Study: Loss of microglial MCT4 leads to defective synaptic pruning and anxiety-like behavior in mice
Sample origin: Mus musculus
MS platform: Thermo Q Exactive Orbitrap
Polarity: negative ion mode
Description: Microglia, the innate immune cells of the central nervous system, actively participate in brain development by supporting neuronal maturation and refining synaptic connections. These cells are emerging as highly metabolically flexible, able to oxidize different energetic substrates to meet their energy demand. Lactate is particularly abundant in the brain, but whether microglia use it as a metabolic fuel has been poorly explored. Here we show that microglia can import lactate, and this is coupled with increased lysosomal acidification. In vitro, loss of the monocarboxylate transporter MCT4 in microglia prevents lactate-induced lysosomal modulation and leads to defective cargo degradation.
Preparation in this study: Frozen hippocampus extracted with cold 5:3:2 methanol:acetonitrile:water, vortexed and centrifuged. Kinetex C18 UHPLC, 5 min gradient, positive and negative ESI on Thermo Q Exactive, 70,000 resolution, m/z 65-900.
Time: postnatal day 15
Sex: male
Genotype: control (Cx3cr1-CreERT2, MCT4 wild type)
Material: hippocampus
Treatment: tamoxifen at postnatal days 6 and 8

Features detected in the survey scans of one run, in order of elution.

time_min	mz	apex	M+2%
3.88	376.800	2.2e4	-
3.88	276.820	2.1e4	-
3.88	254.913	2.0e4	-
3.88	180.899	2.0e4	-
3.88	98.972	1.8e4	-
3.88	215.859	1.5e4	-
3.88	298.825	1.3e4	-
3.88	363.034	1.2e4	-
3.88	240.858	9.4e3	-
3.88	134.942	7.9e3	-
3.88	200.942	7.1e3	-
3.88	322.839	6.0e3	-
3.89	274.872	9.2e4	-
3.89	176.935	7.4e4	-
3.89	218.852	7.2e4	-
3.89	372.808	5.5e4	58
3.89	259.022	4.7e4	-
3.89	227.201	4.5e4	-
3.89	136.897	3.9e4	-
3.89	454.776	2.9e4	33
3.89	144.976	2.6e4	-
3.89	253.217	2.4e4	-
3.89	136.963	2.3e4	-
3.89	377.013	2.0e4	-
3.89	323.028	1.8e4	-
3.89	232.939	1.7e4	-
3.89	242.859	1.6e4	-
3.89	426.022	1.5e4	-
3.89	184.985	1.5e4	-
3.89	452.781	1.5e4	-
3.89	275.872	1.4e4	-
3.89	234.941	1.3e4	-
3.89	239.936	1.3e4	-
3.89	288.929	1.3e4	-
3.89	237.988	1.3e4	-
3.89	235.819	1.2e4	-
3.89	176.942	1.0e4	-
3.89	319.043	1.0e4	-
3.89	244.982	9.5e3	-
3.89	100.924	9.3e3	-
3.89	227.004	7.4e3	-
3.89	134.850	6.7e3	-
3.89	403.008	6.3e3	-
3.90	171.005	6.6e4	-
3.90	191.019	6.1e4	-
3.90	346.055	4.8e4	-
3.90	317.779	4.2e4	-
3.90	137.939	4.0e4	-
3.90	130.050	2.8e4	-
3.90	362.050	2.6e4	-
3.90	125.899	2.6e4	-
3.90	394.755	2.3e4	-
3.90	135.030	2.2e4	-
3.90	314.784	1.9e4	-
3.90	241.217	1.6e4	-
3.90	136.886	1.6e4	-
3.90	167.019	1.4e4	-
3.90	274.966	1.2e4	-
3.90	239.860	1.0e4	-
3.90	345.024	9.7e3	-
3.90	252.905	8.7e3	-
3.90	320.837	1.5e4	-
3.90	229.011	1.3e4	-
3.90	244.861	7.6e3	-
3.90	376.029	7.2e3	-
3.91	374.796	2.0e4	-
3.91	298.818	8.9e3	-
3.91	259.818	7.6e3	-
3.93	136.897	2.6e4	-
3.93	94.982	1.7e4	-
3.93	217.988	9.3e3	-
3.93	93.027	5.8e3	-
3.93	82.028	8.3e4	-
3.93	194.945	5.5e4	-
3.93	197.894	4.4e4	-
3.93	175.945	1.6e4	-
3.93	317.837	1.0e4	-
3.93	445.016	8.8e3	-
3.93	219.851	8.1e3	-
3.93	158.924	8.1e3	-
3.93	294.848	7.6e3	-
3.93	370.813	6.9e3	-
3.93	100.990	5.1e3	-
3.94	318.836	1.0e4	-
3.94	270.931	9.6e3	-
3.94	338.066	8.8e3	-
3.94	241.059	7.7e3	-
3.94	216.863	7.6e3	-
3.95	273.966	9.1e4	-
3.95	236.861	1.4e4	-
3.95	92.032	1.0e4	-
3.95	306.076	7.3e3	-
3.95	147.048	8.0e3	-
3.97	119.923	6.9e3	-
3.97	302.826	4.9e3	-
3.98	228.064	6.4e3	-
3.98	238.859	6.1e3	-
3.98	294.813	5.7e3	-
3.98	156.065	4.6e3	-
3.98	145.061	3.7e3	-
3.99	135.030	1.3e4	-
3.99	156.958	9.0e3	-
3.99	185.081	5.6e3	-
4.00	262.818	1.0e4	-
4.00	302.051	4.9e3	-
4.00	145.086	3.5e3	-
4.02	271.971	4.6e3	-
4.02	83.049	3.5e3	-
4.02	292.946	3.8e3	-
4.04	300.100	4.2e3	-
4.05	155.106	3.9e3	-
4.05	261.819	2.9e3	-
4.06	244.939	2.3e4	-
4.06	94.982	1.6e4	-
4.06	335.797	1.1e4	-
4.06	356.881	6.6e3	-
4.06	85.006	6.5e3	-
4.06	78.965	5.8e3	-
4.06	125.899	5.7e3	-
4.07	119.060	9.1e3	-
4.07	354.880	5.9e3	-
4.07	332.803	5.6e3	-
4.07	131.035	5.5e3	-
4.07	184.889	3.1e3	-
4.07	186.899	3.5e3	-
4.09	336.795	5.6e4	-
4.09	397.762	1.1e4	-
4.09	95.951	5.1e3	-
4.09	194.917	5.0e3	-
4.09	292.890	4.9e3	-
4.10	338.795	1.0e5	-
4.10	337.796	8.7e4	-
4.10	334.797	7.5e4	-
4.10	339.796	6.7e4	-
4.10	399.762	8.3e3	-
4.10	241.870	8.1e3	-
4.10	396.761	7.9e3	-
4.10	144.055	6.6e3	-
4.10	353.882	6.0e3	-
4.10	197.909	5.6e3	-
4.10	125.059	3.9e3	-
4.10	116.958	2.9e3	-
4.11	394.764	7.8e3	-
4.11	100.967	4.3e3	-
4.12	118.040	2.1e4	-
4.12	210.930	6.5e3	-
4.12	169.086	5.5e3	-
4.12	140.034	4.6e3	-
4.12	144.110	3.6e3	-
4.12	126.018	3.5e3	-
4.13	400.762	1.5e4	45
4.13	398.761	1.2e4	-
4.13	116.932	1.2e4	-
4.13	194.893	4.7e3	-
4.13	213.185	3.6e3	-
4.14	132.055	3.2e4	-
4.14	145.051	1.6e4	-
4.14	194.897	1.3e4	-
4.14	131.035	1.0e4	-
4.14	146.071	6.3e3	-
4.14	235.871	4.9e3	-
4.14	136.039	3.9e3	-
4.15	107.035	2.4e4	-
4.15	135.055	8.3e3	-
4.15	147.066	7.2e3	-
4.15	318.848	6.2e3	-
4.15	171.066	5.9e3	-
4.15	290.894	5.9e3	-
4.15	107.037	4.7e3	-
4.15	234.975	4.4e3	-
4.15	175.953	3.4e3	-
4.16	157.051	9.4e3	-
4.16	235.953	4.3e3	-
4.17	270.888	9.8e3	-
4.17	145.086	4.3e3	-
4.17	292.946	3.3e3	-
4.17	78.965	3.1e3	-
4.17	172.949	3.0e3	-
4.18	222.014	5.1e3	-
4.18	351.860	4.9e3	-
4.18	256.846	4.2e3	-
4.18	147.055	2.8e3	-
4.19	273.883	3.2e4	-
4.19	107.043	2.0e4	-
4.19	214.939	1.8e4	-
4.19	196.928	1.3e4	-
4.19	121.050	1.1e4	-
4.19	181.875	6.6e3	-
4.19	200.910	5.4e3	-
4.19	258.852	4.3e3	-
4.19	189.077	4.0e3	-
4.19	157.920	3.7e3	-
4.19	164.956	4.2e4	-
4.19	178.972	3.7e4	-
4.19	240.945	3.1e4	-
4.19	198.965	2.2e4	-
4.19	178.902	1.6e4	-
4.19	136.961	1.6e4	-
4.19	246.981	1.5e4	-
4.19	209.003	1.5e4	-
